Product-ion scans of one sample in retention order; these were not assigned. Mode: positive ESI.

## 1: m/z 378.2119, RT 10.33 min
strong (>30%): 97.1339 99.0744 113.0449 115.1571 157.1712 359.4369 360.2949 361.2733
medium (5-30%): 109.1379 111.1084 123.0419 125.1522 131.0383 137.1165 141.1720 155.1412 171.0847 195.2377 248.2161 290.1716 318.0664 343.2342

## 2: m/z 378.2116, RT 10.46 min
strong (>30%): 99.0959 111.1495 113.0931 115.0593 141.1566 157.1308 248.1642 360.3298 361.2357
medium (5-30%): 109.1305 123.0610 137.1175 155.0791 165.1447 191.2222 231.0777 290.3476 318.2724 327.2698 342.3515 343.2101 359.2879

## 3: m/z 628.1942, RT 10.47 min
strong (>30%): 610.6406 611.5995
medium (5-30%): 223.1989 311.3158 371.2000 381.2411 415.3534 439.4128 445.2292 497.3323 498.3156 513.3237 539.4180 551.5682 553.3839 567.4525 568.3499 569.3766 570.4481 593.3572 609.4898 619.1190

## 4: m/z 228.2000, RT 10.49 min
strong (>30%): 175.1705 193.1851 211.1919
medium (5-30%): 210.2268
weak (<5%): 95.1081 97.1006 109.0881 113.1309 115.1497 119.1004 127.1128 129.1522 133.1723 135.1052 151.1647 168.1730 169.1784 170.1264 182.2098 192.2485

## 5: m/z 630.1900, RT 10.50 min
strong (>30%): 611.6238 612.5573 613.4972
medium (5-30%): 253.1311 283.2207 311.2934 325.2834 339.3481 397.2270 425.3516 441.2625 499.4715 500.3092 541.5695 569.4676 570.3963 571.3663 572.4523 584.5466 585.4492 595.1951 597.4995

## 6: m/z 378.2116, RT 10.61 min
strong (>30%): 97.0419 99.0437 113.0644 115.1269 157.0986 248.1851 360.2875 361.2461
medium (5-30%): 85.0542 101.0497 109.1388 111.0885 123.1096 131.0410 141.1407 142.1342 155.1731 165.0121 195.1381 318.1822 327.3000 343.2363

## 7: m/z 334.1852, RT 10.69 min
strong (>30%): 317.3029
medium (5-30%): 95.1100 97.0981 99.1222 101.1188 111.0772 113.0875 115.1388 149.1141 167.1405 169.2151 171.1403 215.0308 278.2166 298.3625 299.2866 316.3549
weak (<5%): 141.1781 163.1855 226.2234 274.1919 292.2739

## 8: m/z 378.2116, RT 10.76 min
strong (>30%): 99.0890 113.0851 115.0443 123.1502 157.1237 248.1074 359.4115 360.2959 361.2660
medium (5-30%): 101.0885 111.1347 139.0587 141.1310 142.1852 155.0872 171.1650 191.0635 246.7500 290.1822 318.2036 319.2567 343.2316

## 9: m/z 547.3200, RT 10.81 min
strong (>30%): 528.5803 529.4968 530.3707
medium (5-30%): 417.2965 459.3371 487.2159 489.3404 503.3422 511.5938 512.4627
weak (<5%): 267.1739 303.2888 359.2949 415.2139 443.3389 471.3789 484.4242 485.4891 501.3051 510.6116 515.5423 517.2597

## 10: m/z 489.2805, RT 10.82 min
strong (>30%): 471.4167 480.9413
medium (5-30%): 283.1660 359.2212 377.1616 401.1330 429.2087 431.3055 445.3782 453.3275 454.2615 470.4297 472.2935
weak (<5%): 213.1876 307.2887 317.2023 357.2172 412.4412 440.8647 443.4009 444.3698 457.1941

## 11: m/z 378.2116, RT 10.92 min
strong (>30%): 97.1151 99.0320 113.0954 115.0665 141.1034 157.0457 248.2262 318.2995 360.3468 361.2463
medium (5-30%): 101.0477 111.0854 125.1609 133.1217 139.1736 142.1213 155.1824 191.2006 290.3144 342.3696 343.3232 359.3724

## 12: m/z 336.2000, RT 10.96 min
strong (>30%): 318.2798 319.2912
medium (5-30%): 97.1016 101.1373 115.1387 123.1416 166.2066 192.1552 204.1909 206.2423 208.1570 222.2657 260.2079 276.2761 277.2497 278.2813 285.0698 294.2943 300.3684 301.3481
weak (<5%): 157.1171 273.2308

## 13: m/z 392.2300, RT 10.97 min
strong (>30%): 113.0657 149.0391 150.0146 279.2945 280.2453 374.3026 375.1834
medium (5-30%): 99.1124 101.1024 111.1413 115.1369 157.0604 167.1064 171.1812 195.0407 261.1521 262.2134 332.2070 356.3165 357.1702 373.3815 384.2646

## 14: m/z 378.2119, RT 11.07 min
strong (>30%): 111.1331 113.0560 115.0419 123.1585 141.1582 157.0887 248.2810 318.0659 360.4274 361.3733
medium (5-30%): 95.1186 125.1378 131.1232 137.0355 139.1109 155.1971 169.2198 213.1387 231.2526 334.2283 343.2454 359.4389

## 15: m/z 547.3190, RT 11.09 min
strong (>30%): 95.0853 97.0639 97.1014 99.0441 109.1008 113.0589 121.1008 123.0415 123.0797 123.1165 133.0862 133.1007 137.0572 137.0959 165.0908 181.0837 195.1005 197.0773 255.1190 273.9778 528.5315 529.5038

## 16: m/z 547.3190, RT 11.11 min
strong (>30%): 528.6426 529.5178 530.4747
medium (5-30%): 417.2653 433.2812 459.3960 471.3278 473.1736 485.4591 487.2975 489.3430 501.4484 503.6507 511.2614 512.4130 538.2223
weak (<5%): 267.2720 303.2720 343.1773 345.1904 415.2749 447.1245

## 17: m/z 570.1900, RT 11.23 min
strong (>30%): 521.1754
medium (5-30%): 371.1325 372.1414 373.1116 520.4564 552.5223 553.4240
weak (<5%): 163.1608 215.0739 311.2988 325.2639 382.4540 383.2642 439.2377 440.5206 453.3779 496.4236 505.1411 511.5735 519.2548 535.4759 551.4335

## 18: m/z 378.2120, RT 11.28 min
strong (>30%): 97.1132 99.0866 101.0579 115.1544 157.1483 360.3270 361.2111
medium (5-30%): 95.1193 109.1390 111.1471 122.9958 137.1576 141.1324 155.1010 159.0625 231.0898 248.2083 290.2151 293.2079 315.3633 318.2961 343.2690

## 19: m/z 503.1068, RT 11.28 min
strong (>30%): 149.0448 281.0506 299.0614 344.9760 415.0361
medium (5-30%): 147.0655 167.0553 221.0843 239.0949 326.9655 341.0174 359.0282
weak (<5%): 120.8503 135.1517 181.0867 225.0423 225.2521 255.1196 331.9184 385.7437 447.2678 468.3050

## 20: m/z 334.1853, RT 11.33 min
strong (>30%): 97.0591 101.0930 316.3709 317.2267
medium (5-30%): 95.1209 99.0611 109.0907 111.0132 113.0800 115.0779 123.1658 149.1026 153.1931 157.1106 167.1760 169.1147 171.1131 215.1532 220.1290 257.2632 274.2581 299.2407

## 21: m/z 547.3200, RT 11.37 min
strong (>30%): 528.6759 529.5040 530.3386
medium (5-30%): 416.6572 417.3875 433.2538 459.3557 487.1979 489.3082 501.5097 503.4067 510.8748 511.5100 512.2982
weak (<5%): 263.2216 267.1355 331.2055 361.2664 403.3489 420.5177 473.2907 485.4264

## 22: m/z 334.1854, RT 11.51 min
strong (>30%): 97.1187 316.2566 317.1866
medium (5-30%): 99.0596 101.0517 113.1382 123.0870 131.0899 149.1382 155.1367 157.1315 167.1459 169.1287 171.1177 215.2460 257.0716 274.3312 276.2969 278.0987 288.3450 292.3139 299.1284

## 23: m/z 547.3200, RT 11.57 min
strong (>30%): 529.4831 530.3817
medium (5-30%): 417.2850 447.4209 459.3362 487.3764 489.3188 501.3529 502.3932 503.4556 511.4611 512.4169 528.5251
weak (<5%): 263.2924 283.3107 357.3424 361.1768 377.2856 403.3683 473.4218 538.3028 538.9558

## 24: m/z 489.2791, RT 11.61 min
strong (>30%): 317.1278 377.1437 471.4273 472.3424 480.9132
medium (5-30%): 283.1377 335.1731 359.2926 401.3053 415.1999 429.2908 431.2458 443.3924 445.3366 453.4032 454.3544 470.5530
weak (<5%): 319.2457 375.4147 389.4050 439.4082 461.5391

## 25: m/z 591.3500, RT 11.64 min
strong (>30%): 573.5205
medium (5-30%): 405.2624 447.4522 461.1750 503.4677 517.4034 531.3456 533.4261 541.5867 545.5074 555.4426 559.5060 572.5848 574.5247
weak (<5%): 289.2828 329.2035 401.1896 515.4650 523.5168 529.4622 556.4564 582.8484

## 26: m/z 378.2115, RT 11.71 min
strong (>30%): 115.0823 157.0521 360.4144 361.2770
medium (5-30%): 101.1156 109.1417 111.1393 113.0809 123.1057 125.1419 131.1158 137.1236 141.1643 142.1664 171.2061 195.2146 231.1823 248.2336 290.3317 318.2435 320.3595 343.2867

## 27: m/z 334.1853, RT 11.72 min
strong (>30%): 101.0988 316.1989 317.1384
medium (5-30%): 99.0864 109.1199 111.1172 113.1223 115.0529 131.1263 141.0584 149.0754 157.1341 167.0905 169.0941 171.0792 202.1086 204.2188 215.2544 257.1931 274.0807 298.2253 299.2024

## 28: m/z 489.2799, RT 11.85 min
strong (>30%): 317.1280 377.1750 471.2956
medium (5-30%): 247.0312 265.0276 335.2317 341.2434 359.3075 401.3045 415.1585 429.2473 431.1026 443.3964 445.3677 453.4208 457.4374 472.2881 480.7682
weak (<5%): 375.4636 395.2289 454.4116 478.0514

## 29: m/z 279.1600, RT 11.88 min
strong (>30%): 279.1565
medium (5-30%): 95.0851 109.1010 121.1011 123.0804 123.1166 135.1165 137.0959 137.1324 149.0230 151.1118 151.1479 177.1276 191.1042 221.1155 233.1158 233.1528 243.1379 261.1101 261.1472 261.1839 261.2208

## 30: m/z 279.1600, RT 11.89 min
strong (>30%): 167.0147 261.2223 279.1611
medium (5-30%): 95.0979 109.0609 137.1310 149.0276 151.1696 161.1555 165.1965 191.1488 195.2330 201.2434 205.1912 219.1124 221.1890 223.1738 233.1418 235.2694 237.1975 243.2226 251.1328

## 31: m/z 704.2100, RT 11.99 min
strong (>30%): 447.1466 669.1176
medium (5-30%): 223.1299 225.0527 297.1759 299.1390 355.1502 357.1458 371.1703 372.1134 373.1496 429.1046 430.1564 431.1588 445.1599 446.2134 521.2518 653.3330 667.5200 686.8134 687.6533
weak (<5%): 224.1257

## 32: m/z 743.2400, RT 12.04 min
strong (>30%): 555.2462 613.5012 683.5786 685.1320 708.3140 724.6705 725.5765
medium (5-30%): 297.2517 309.2529 311.1716 325.1898 397.1880 439.2755 453.2833 499.3911 511.1692 529.4329 541.3503 655.5458 668.8594 682.8192 726.5688

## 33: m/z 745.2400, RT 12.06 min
strong (>30%): 311.1571 615.4271 685.4978 727.4590
medium (5-30%): 313.2945 367.2406 385.2533 411.2883 441.3007 443.2863 457.2683 501.3582 511.3652 527.4213 529.2318 573.4536 657.4872 684.6099 686.5122 687.5334 708.7817 728.6044

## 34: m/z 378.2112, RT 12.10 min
strong (>30%): 97.0309 99.0925 101.0653 111.0924 113.0533 115.1334 123.0410 157.0985 248.2000 318.1037 360.3839 361.2789
medium (5-30%): 95.0951 109.1108 125.0135 141.1527 159.1585 171.1384 195.2383 231.0514 320.3273 343.3215

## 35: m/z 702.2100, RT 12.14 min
strong (>30%): 355.0703
medium (5-30%): 113.8532 160.8853 184.0760 223.0630 281.0501 331.1812 341.0174 359.0279 363.8481 371.0996 396.6509 424.8489 429.0856 454.9142 456.7731 655.9346 693.4623

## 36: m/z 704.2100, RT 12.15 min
strong (>30%): 447.1721 669.1660
medium (5-30%): 223.1252 225.1314 281.1157 297.1552 299.1673 355.1324 357.1892 371.2209 372.0464 373.1584 429.2524 430.2330 431.2358 445.2556 446.1336 653.2953 686.0032 686.6587 687.6995 695.5792

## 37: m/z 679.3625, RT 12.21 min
strong (>30%): 549.4044 619.4432 661.5065 662.4882
medium (5-30%): 323.2432 379.2476 381.2337 419.2519 433.3245 435.1589 451.2055 463.3057 491.2132 507.5805 565.1912 591.3761 621.6844 623.6401 633.6913 643.5029 644.5032 660.7438

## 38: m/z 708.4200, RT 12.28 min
strong (>30%): 621.3016 647.5464 648.4962 650.3934 662.4357 663.5303 673.4983 689.9277 690.7280 691.6676
medium (5-30%): 184.1917 223.2507 373.2334 421.4244 462.4133 536.5562 577.5298 578.5341 622.4333 631.7069 664.5466 700.0305

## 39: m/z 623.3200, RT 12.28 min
strong (>30%): 433.1538 434.1573 623.3162
medium (5-30%): 147.1169 148.1201 244.9971 295.1094 321.0284 377.0912 378.0948 435.1596
weak (<5%): 189.1635 190.1670 223.0517 239.0471 246.0008 279.1141 280.1178 296.1128 322.0321 510.1899 566.2517

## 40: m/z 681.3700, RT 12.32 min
strong (>30%): 262.2527
medium (5-30%): 123.0416 180.2284 182.8800 250.2527 260.8676 263.2557 280.2616 368.7243 564.5625 650.6553
weak (<5%): 161.9660 399.9981

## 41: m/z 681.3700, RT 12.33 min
strong (>30%): 262.2730 500.4875 551.3603 621.3188 622.3815 663.4958
medium (5-30%): 307.2626 323.2093 379.2273 423.2317 437.4189 502.6551 518.5969 519.6249 550.4525 567.3300 593.4479 623.4442 662.7426 664.4333 672.2326 673.0817

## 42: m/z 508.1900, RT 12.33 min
strong (>30%): 459.1204
medium (5-30%): 237.1325 453.1940 489.4146
weak (<5%): 279.3009 297.2284 311.1014 393.2059 447.4170 448.3131 457.6653 460.0287 490.3970 491.2670

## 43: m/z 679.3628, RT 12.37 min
strong (>30%): 661.5116 662.5742
medium (5-30%): 340.9929 377.3737 379.2448 385.3929 390.4119 391.2885 447.3036 489.4340 491.2682 537.2891 549.3117 565.2670 579.4796 581.3365 589.1432 604.7580 607.3820 619.0602 619.8760 643.4399

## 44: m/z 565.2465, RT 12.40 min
strong (>30%): 104.1067 509.1850
medium (5-30%): 159.0805 184.0730 215.1428 223.0516 243.1725 271.2051 279.1141 335.1768 377.0907 397.0592 453.1213 565.2460
weak (<5%): 105.1101 124.9991 133.0860 193.0408 213.1631 231.0789 241.0628 427.3398

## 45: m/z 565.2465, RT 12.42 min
strong (>30%): 509.1935
medium (5-30%): 271.1588 279.1559 335.1473 453.0960 505.3716 546.5438 547.3711 548.3403
weak (<5%): 215.1844 241.1634 309.2387 377.1997 379.2835 391.2345 435.2134 451.2975 477.0661 491.3503 503.3914 507.3849 529.3869

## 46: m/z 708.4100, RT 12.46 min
strong (>30%): 673.4814 690.5635 691.4641
medium (5-30%): 348.3824 405.3069 461.3427 478.2924 520.3755 578.4229 596.5648 608.1467 614.6639 619.6408 645.5092 647.8120 648.4525 649.5318 650.3676 651.0988 663.6445 672.8058 689.6063

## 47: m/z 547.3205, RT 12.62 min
strong (>30%): 529.4388 530.3625
medium (5-30%): 417.3294 431.1774 433.1454 459.2926 473.3221 487.2677 489.2746 501.3221 511.4088 512.3509 515.2601 528.5383
weak (<5%): 245.1413 349.4124 416.4280 470.3240 475.1205 485.4245 503.3632 538.7036

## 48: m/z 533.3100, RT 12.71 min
strong (>30%): 473.3433 515.3307 524.8868
medium (5-30%): 403.2647 417.4177 445.3653 459.3657 471.1483 475.3354 487.3430 489.5014 497.4935 498.3757 516.3689 521.7307
weak (<5%): 237.0359 343.2526 363.3347 389.3392 429.2101 449.3876 457.4168

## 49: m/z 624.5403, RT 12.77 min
strong (>30%): 327.2262 467.4064
medium (5-30%): 133.0721 177.0679 221.1303 273.1993 606.5429 607.5747
weak (<5%): 141.1195 223.1902 229.2203 239.1165 265.2613 283.2083 309.1906 379.3852 423.3976 564.5052 566.5189 589.4849 605.6923 615.6880

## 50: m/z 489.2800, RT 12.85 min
strong (>30%): 377.1871 433.2495
medium (5-30%): 321.1245
weak (<5%): 204.9804 222.9904 317.1053 335.1162 400.9842 418.9948 471.4195

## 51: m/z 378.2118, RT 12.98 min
strong (>30%): 97.0503 113.0800 123.1548 157.1059 318.1779 360.3603 361.2670
medium (5-30%): 109.1043 111.0473 121.1040 125.1429 131.0522 137.1460 141.0308 155.0903 171.1102 195.1711 248.1988 290.3409 342.1061 343.2445 359.3385

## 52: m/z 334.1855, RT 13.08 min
strong (>30%): 316.2188 317.1574
medium (5-30%): 95.0987 97.1007 99.1238 109.0914 113.1148 115.1557 123.0643 125.1418 131.1311 149.0330 155.1380 157.0647 167.0578 169.1066 171.0957 215.1494 257.2186 274.1580 276.1718 299.0771

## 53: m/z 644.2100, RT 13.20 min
strong (>30%): 373.2191 595.2762
medium (5-30%): 223.0940 355.1947 357.1589 371.2524 372.1589 445.2612 446.1866 447.2248 593.1790 594.5887 609.2487 627.6481
weak (<5%): 224.1259 225.1576 356.2869 578.4773 579.1901 596.0968 623.1719 626.6439

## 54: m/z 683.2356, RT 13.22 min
strong (>30%): 553.3500 623.4045 627.3249 665.4792
medium (5-30%): 253.1158 295.1426 323.1623 351.1799 353.2290 367.1645 381.1544 439.2742 493.1737 509.3376 551.2619 594.6693 609.4424 625.3937 647.3720 651.5458 664.6545 666.5055

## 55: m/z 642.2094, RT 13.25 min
strong (>30%): 237.0793 355.0696
medium (5-30%): 96.0671 150.0742 193.2463 223.0618 227.8508 250.8753 281.0511 283.9502 285.0096 299.0617 309.9511 327.0405 341.0190 359.0298 483.1100 569.5247 583.2844

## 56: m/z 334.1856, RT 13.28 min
strong (>30%): 97.1255 316.3676 317.1909
medium (5-30%): 109.1208 111.1411 113.0951 115.1180 123.1102 125.1574 141.0511 149.1429 157.1722 167.1513 169.1866 171.1544 204.2181 215.1485 271.0527 274.1612 276.2826 288.2760 299.1928

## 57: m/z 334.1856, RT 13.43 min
strong (>30%): 97.1190 316.2335 317.2638
medium (5-30%): 99.1036 109.1121 111.0784 113.0738 115.1518 123.1299 139.0440 141.1289 149.1784 153.1897 157.0229 167.1811 169.1069 171.1235 204.2206 215.2041 274.3411 298.1749 299.2334

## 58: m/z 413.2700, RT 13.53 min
strong (>30%): 301.1434 313.1484 395.2992
medium (5-30%): 123.0696 169.1398 209.0367 223.1155 225.1805 253.1488 255.0984 267.1798 281.0681 283.0431 325.2439 339.2414 353.3021 355.2720 367.2933 371.2460 377.3735 394.3226 396.3553

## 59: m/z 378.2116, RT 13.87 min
strong (>30%): 99.0385 113.0692 115.1114 123.1076 157.1270 248.1194 360.2916 361.2390
medium (5-30%): 101.0901 109.1473 111.0220 125.1168 139.1649 141.1320 142.0797 159.1188 314.8006 318.2174 336.3028 342.2696 343.1821 359.3245

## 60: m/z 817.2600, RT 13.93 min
strong (>30%): 283.0618 496.4611 687.4944 696.6657 799.7302
medium (5-30%): 184.1747 367.2964 371.1917 453.2297 497.4215 535.5682 557.4946 573.4476 697.5694 729.5640 743.2791 755.7853 756.8535 757.7119 772.6290 773.6075 798.6901

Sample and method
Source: Homo sapiens
Acquired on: LTQ Velos ETD
Clinical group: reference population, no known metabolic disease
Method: LC-MS/MS lipidomics positive mode
Material: blood plasma
Dataset: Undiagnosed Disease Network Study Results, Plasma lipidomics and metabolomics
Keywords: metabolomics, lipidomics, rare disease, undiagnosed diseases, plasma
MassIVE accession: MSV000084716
